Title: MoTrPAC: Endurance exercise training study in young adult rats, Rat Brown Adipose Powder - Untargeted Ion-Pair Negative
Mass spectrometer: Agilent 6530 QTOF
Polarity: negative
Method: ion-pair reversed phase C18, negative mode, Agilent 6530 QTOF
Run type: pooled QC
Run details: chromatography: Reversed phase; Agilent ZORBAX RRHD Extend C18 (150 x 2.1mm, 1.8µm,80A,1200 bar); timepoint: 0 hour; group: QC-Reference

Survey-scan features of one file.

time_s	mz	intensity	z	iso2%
749	1179.058	2.7e3	-	-
749	918.109	1.9e3	-	-
750	499.016	2.3e3	-	-
750	405.226	2.0e3	-	-
750	447.026	1.8e3	-	-
750	611.029	1.8e3	-	-
751	493.020	1.8e3	-	-
752	537.036	1.9e3	-	-
753	467.014	2.1e3	-	-
753	341.006	1.9e3	-	-
753	443.019	1.8e3	-	-
754	294.984	2.2e3	-	-
754	503.020	2.1e3	-	-
754	557.025	2.1e3	-	-
754	493.031	2.0e3	-	-
754	555.041	1.9e3	-	-
755	469.021	2.7e3	-	-
755	461.021	2.6e3	-	-
755	501.023	2.2e3	-	-
756	577.030	2.9e3	-	-
756	463.025	2.5e3	-	-
756	459.021	1.8e3	-	-
756	629.029	1.8e3	-	-
757	485.013	2.7e3	-	-
757	455.019	2.6e3	-	-
757	451.025	2.3e3	-	-
757	589.031	2.2e3	-	-
757	623.032	2.0e3	-	-
757	471.025	1.9e3	-	-
758	343.260	2.2e3	-	-
758	471.014	1.9e3	-	-
759	514.283	5.6e3	1	-
759	597.247	2.9e3	1	-
759	433.016	2.4e3	-	-
759	405.015	2.3e3	-	-
759	535.033	2.3e3	-	-
759	484.375	2.1e3	1	-
759	760.478	2.0e3	-	-
759	415.020	1.9e3	-	-
760	454.050	3.6e3	-	-
760	405.017	2.3e3	-	-
761	545.023	3.4e3	-	-
761	500.018	1.8e3	-	-
762	473.018	2.7e3	-	-
762	517.022	2.1e3	-	-
762	411.014	1.9e3	-	-
763	495.026	3.0e3	-	-
763	483.030	3.0e3	-	-
763	387.024	2.8e3	-	-
763	417.018	2.3e3	-	-
764	591.043	2.6e3	1	-
764	553.026	2.6e3	-	-
764	623.041	2.6e3	-	-
764	631.033	2.0e3	-	-
765	523.030	2.9e3	-	-
765	491.023	2.5e3	-	-
765	489.028	2.1e3	-	-
765	409.001	2.0e3	-	-
766	329.192	3.1e3	-	-
766	535.024	3.1e3	-	-
766	521.032	3.0e3	-	-
766	453.018	2.5e3	-	-
766	607.029	2.5e3	-	-
766	392.187	2.1e3	-	-
766	387.020	2.0e3	-	-
766	371.013	1.8e3	-	-
767	603.041	2.8e3	-	-
767	585.036	2.3e3	-	-
767	651.038	2.3e3	-	-
767	723.046	1.9e3	-	-
768	569.029	2.8e3	-	-
768	435.012	2.6e3	-	-
768	161.913	2.5e3	-	-
768	309.101	2.2e3	-	-
769	445.019	2.5e3	-	-
770	391.007	2.2e3	-	-
770	383.014	2.0e3	-	-
771	864.180	3.1e3	1	-
771	567.032	2.7e3	-	-
771	431.288	2.3e3	-	-
771	717.045	1.9e3	-	-
772	545.031	3.7e3	-	-
772	463.019	3.0e3	-	-
772	451.025	2.9e3	-	-
772	425.339	2.5e3	-	-
772	691.042	2.5e3	-	-
772	373.011	2.3e3	-	-
772	735.041	2.0e3	-	-
772	703.035	2.0e3	-	-
772	119.036	1.9e3	-	-
773	479.023	2.9e3	-	-
773	449.018	2.8e3	-	-
773	653.036	2.3e3	-	-
773	403.010	2.1e3	-	-
773	550.023	2.0e3	-	-
773	143.108	1.8e3	-	-
774	481.021	3.4e3	-	-
774	447.022	2.6e3	-	-
775	569.036	3.0e3	-	-
775	400.246	2.3e3	-	-
775	407.009	2.3e3	-	-
775	359.000	2.0e3	-	-
776	501.024	3.7e3	-	-
776	461.015	2.6e3	-	-
776	685.036	2.2e3	-	-
776	395.013	2.0e3	-	-
776	775.044	1.9e3	-	-
776	393.002	1.7e3	-	-
777	493.022	3.2e3	-	-
777	553.030	3.0e3	-	-
777	475.025	2.9e3	-	-
777	617.036	2.7e3	-	-
777	715.041	2.5e3	-	-
777	576.040	1.9e3	-	-
777	765.033	1.9e3	-	-
778	565.034	3.8e3	-	-
778	503.022	3.1e3	-	-
778	521.024	2.9e3	-	-
778	383.010	2.7e3	-	-
778	534.027	2.3e3	-	-
778	454.052	2.0e3	-	-
778	580.028	2.0e3	-	-
778	429.018	2.0e3	-	-
778	538.026	1.9e3	-	-
779	423.010	3.5e3	-	-
779	619.037	3.3e3	-	-
779	615.039	3.2e3	-	-
779	391.003	2.8e3	-	-
779	395.007	2.4e3	-	-
779	427.008	2.4e3	-	-
779	520.022	2.3e3	-	-
779	777.046	1.9e3	-	-
779	562.040	1.8e3	-	-
780	543.034	3.8e3	-	-
780	389.006	1.8e3	-	-
780	1023.117	1.8e3	-	-
781	558.329	5.5e3	1	-
781	428.277	3.3e3	-	-
781	459.007	3.1e3	-	-
781	451.019	2.7e3	-	-
781	555.355	2.2e3	-	-
781	938.141	2.1e3	-	-
781	608.036	2.1e3	-	-
781	1108.098	1.9e3	-	-
781	861.053	1.8e3	-	-
782	501.029	4.2e3	-	-
782	525.028	3.7e3	-	-
782	437.021	3.7e3	-	-
782	681.034	2.6e3	-	-
782	612.029	2.1e3	-	-
782	817.038	1.8e3	-	-
782	126.988	1.8e3	-	-
783	551.025	5.8e3	-	-
783	401.339	3.4e3	-	-
783	521.020	3.2e3	-	-
783	489.021	3.0e3	-	-
783	419.009	2.2e3	-	-
783	405.007	1.9e3	-	-
783	373.007	1.8e3	-	-
784	519.024	5.6e3	-	-
784	561.027	4.5e3	-	-
784	545.025	4.4e3	1	-
784	483.022	3.7e3	-	-
784	433.011	3.5e3	-	-
784	485.016	3.3e3	-	-
784	413.008	3.1e3	-	-
784	471.015	3.0e3	-	-
784	781.040	2.7e3	-	-
784	381.002	2.4e3	-	-
784	811.033	2.3e3	-	-
784	409.002	2.3e3	-	-
784	395.013	2.2e3	-	-
784	560.027	2.1e3	-	-
784	343.260	2.1e3	-	-
784	572.030	1.8e3	-	-
784	680.043	1.8e3	-	-
784	336.993	1.7e3	-	-
785	469.022	4.4e3	-	-
785	497.024	4.1e3	-	-
785	455.015	4.1e3	-	-
785	605.035	3.7e3	-	-
785	513.024	3.7e3	-	-
785	477.021	3.4e3	-	-
785	539.029	3.3e3	1	104
785	441.007	3.3e3	-	-
785	719.035	3.0e3	-	-
785	417.015	2.5e3	-	-
785	793.048	2.3e3	-	-
785	578.037	2.2e3	-	-
785	821.042	2.2e3	-	-
785	672.038	2.0e3	-	-
785	228.085	1.8e3	-	-
785	604.039	1.7e3	-	-
786	487.019	6.1e3	-	-
786	473.009	4.7e3	-	-
786	501.019	4.0e3	-	-
786	535.023	3.8e3	-	-
786	483.009	3.7e3	-	-
786	332.183	2.7e3	-	-
786	389.005	2.3e3	-	-
786	662.033	2.2e3	-	-
786	407.009	2.2e3	-	-
786	564.024	2.1e3	-	-
786	803.036	2.0e3	-	-
786	399.001	2.0e3	-	-
786	546.026	1.7e3	-	-
787	385.271	4.2e3	-	-
787	503.015	4.1e3	1	-
787	499.019	4.1e3	-	-
787	621.043	3.8e3	-	-
787	491.008	3.8e3	-	-
787	573.033	3.6e3	-	-
787	447.009	2.6e3	-	-
787	395.149	2.6e3	-	-
787	516.026	1.8e3	-	-
788	533.028	4.7e3	-	-
788	755.046	3.8e3	-	-
788	525.021	3.7e3	-	-
788	495.022	3.4e3	1	-
788	653.034	3.3e3	-	-
788	479.015	3.2e3	-	-
788	576.029	2.3e3	-	-
788	363.005	2.3e3	-	-
788	443.017	2.1e3	-	-
788	411.009	2.1e3	-	-
788	558.030	2.1e3	-	-
788	652.036	1.8e3	-	-
789	535.018	4.8e3	-	-
789	477.015	3.2e3	-	-
789	445.011	2.9e3	-	-
789	453.012	2.9e3	-	-
789	425.006	2.5e3	-	-
789	606.037	2.4e3	-	-
789	556.021	2.3e3	-	-
789	554.018	2.0e3	-	-
789	686.047	1.9e3	-	-
790	505.015	6.3e3	1	-
790	577.027	4.9e3	-	-
790	567.024	4.6e3	-	-
790	531.022	4.4e3	-	-
790	575.025	4.2e3	1	-
790	655.039	3.9e3	-	-
790	509.022	3.7e3	-	-
790	465.013	3.3e3	-	-
790	773.030	2.9e3	-	-
790	592.023	2.4e3	-	-
790	624.034	2.4e3	-	-
790	368.998	2.3e3	-	-
790	688.044	2.3e3	-	-
790	415.008	2.1e3	-	-
790	590.031	2.0e3	-	-
791	537.020	5.8e3	-	-
791	378.152	5.0e3	-	-
791	597.031	4.4e3	-	-
791	509.016	3.4e3	-	-
791	457.012	3.3e3	-	-
791	461.014	2.6e3	-	-
791	451.009	2.5e3	-	-
791	574.035	2.0e3	-	-
791	395.006	1.9e3	-	-
792	593.032	4.6e3	-	-
792	599.029	4.6e3	-	-
792	523.021	4.3e3	1	-
792	625.037	4.0e3	-	-
792	517.017	3.8e3	-	-
792	671.042	3.7e3	1	-
792	467.014	3.4e3	-	-
792	489.014	3.0e3	-	-
792	534.019	2.5e3	-	-
792	568.019	2.5e3	-	-
792	552.029	2.4e3	-	-
792	540.007	1.8e3	-	-
793	547.028	5.3e3	1	-
793	595.031	4.8e3	-	-
793	745.036	3.0e3	-	-
793	578.029	2.8e3	-	-
793	827.037	2.7e3	-	-
793	710.046	2.5e3	-	-
793	592.037	2.5e3	-	-
793	544.028	2.2e3	-	-
793	618.026	2.0e3	-	-
793	530.034	1.9e3	-	-
793	911.038	1.9e3	-	-
794	513.020	3.6e3	1	-
794	801.052	3.0e3	-	-
794	660.040	2.8e3	-	-
794	459.007	2.8e3	-	-
794	640.040	2.7e3	-	-
794	580.033	2.6e3	-	-
794	622.045	2.5e3	-	-
795	653.040	4.9e3	-	-
795	527.026	4.1e3	-	-
795	539.019	3.9e3	-	-
795	493.015	3.4e3	-	-
795	419.001	2.7e3	-	-
795	447.017	2.6e3	-	-
795	594.029	2.5e3	-	-
795	857.052	2.4e3	-	-
795	754.054	2.0e3	-	-
795	548.022	1.9e3	-	-
795	686.036	1.9e3	-	-
796	737.038	3.7e3	1	-
796	635.036	3.7e3	-	-
796	463.011	2.8e3	-	-
796	550.022	2.5e3	-	-
796	429.006	2.2e3	-	-
796	893.054	2.0e3	-	-
796	518.011	2.0e3	-	-
796	897.028	1.8e3	-	-
797	685.044	4.1e3	1	-
797	638.042	2.7e3	-	-
797	578.036	2.5e3	-	-
797	604.029	2.5e3	-	-
797	395.002	2.2e3	-	-
797	538.026	2.1e3	-	-
797	572.035	1.9e3	-	-
797	796.054	1.8e3	-	-
797	542.027	1.7e3	-	-
798	523.010	5.5e3	-	-
798	497.017	4.0e3	1	-
798	511.023	4.0e3	-	-
798	823.046	3.6e3	-	-
798	469.008	3.4e3	-	-
798	837.041	2.9e3	-	-
798	646.038	2.8e3	-	-
798	590.031	2.4e3	-	-
798	538.017	2.2e3	-	-
798	913.052	1.8e3	-	-
799	569.025	6.7e3	-	-
799	581.024	5.2e3	-	-
799	611.028	5.1e3	-	-
799	563.027	4.6e3	1	-
799	529.020	4.3e3	-	-
799	513.014	3.7e3	-	-
799	596.031	3.3e3	-	-
799	672.037	3.2e3	-	-
799	626.033	3.0e3	-	-
799	441.002	3.0e3	-	-
799	606.031	2.7e3	-	-
799	562.031	2.6e3	-	-
799	845.044	2.5e3	-	-
799	449.009	2.5e3	-	-
799	622.034	2.4e3	-	-
799	901.052	2.3e3	-	-
799	881.047	2.3e3	-	-
799	891.055	2.2e3	-	-
799	734.041	2.1e3	-	-
799	532.022	2.1e3	-	-
800	579.031	5.7e3	-	-
800	615.034	5.6e3	-	-
800	629.030	5.2e3	-	-
800	603.028	4.3e3	-	-
800	591.027	4.2e3	-	-
800	495.016	3.4e3	-	-
800	835.042	3.3e3	-	-
800	413.003	2.5e3	-	-
800	572.024	2.2e3	-	-
800	461.010	2.2e3	-	-
800	678.035	2.1e3	-	-
800	556.017	2.1e3	-	-
800	758.040	2.0e3	-	-
801	627.032	5.1e3	-	-
801	549.019	4.7e3	-	-
801	515.015	4.3e3	-	-
801	543.020	3.8e3	-	-
801	475.010	3.1e3	-	-
801	690.048	2.8e3	-	-
801	720.044	2.8e3	-	-
801	584.032	2.8e3	-	-
801	453.007	2.5e3	-	-
801	431.004	2.4e3	-	-
801	407.005	2.3e3	-	-
801	417.005	2.3e3	-	-
801	324.993	2.2e3	-	-
801	816.053	2.0e3	-	-
801	732.045	2.0e3	-	-
801	786.047	1.9e3	-	-
801	907.060	1.8e3	-	-
802	601.026	6.0e3	-	-
802	741.040	6.0e3	-	-
802	573.019	5.2e3	1	-
802	589.021	5.0e3	-	-
802	621.028	4.5e3	-	-
802	639.039	4.4e3	-	-
802	681.034	4.3e3	-	-
802	819.049	3.7e3	-	-
802	541.020	3.6e3	-	-
802	521.014	3.6e3	-	-
802	849.051	3.5e3	-	-
802	489.006	3.3e3	-	-
802	507.019	3.2e3	-	-
802	451.004	3.2e3	-	-
802	570.026	2.8e3	-	-
802	863.054	2.8e3	-	-
802	859.051	2.7e3	-	-
802	824.051	2.3e3	-	-
802	447.007	2.3e3	-	-
802	586.025	2.2e3	-	-
802	738.040	2.2e3	-	-
802	358.198	2.1e3	-	-
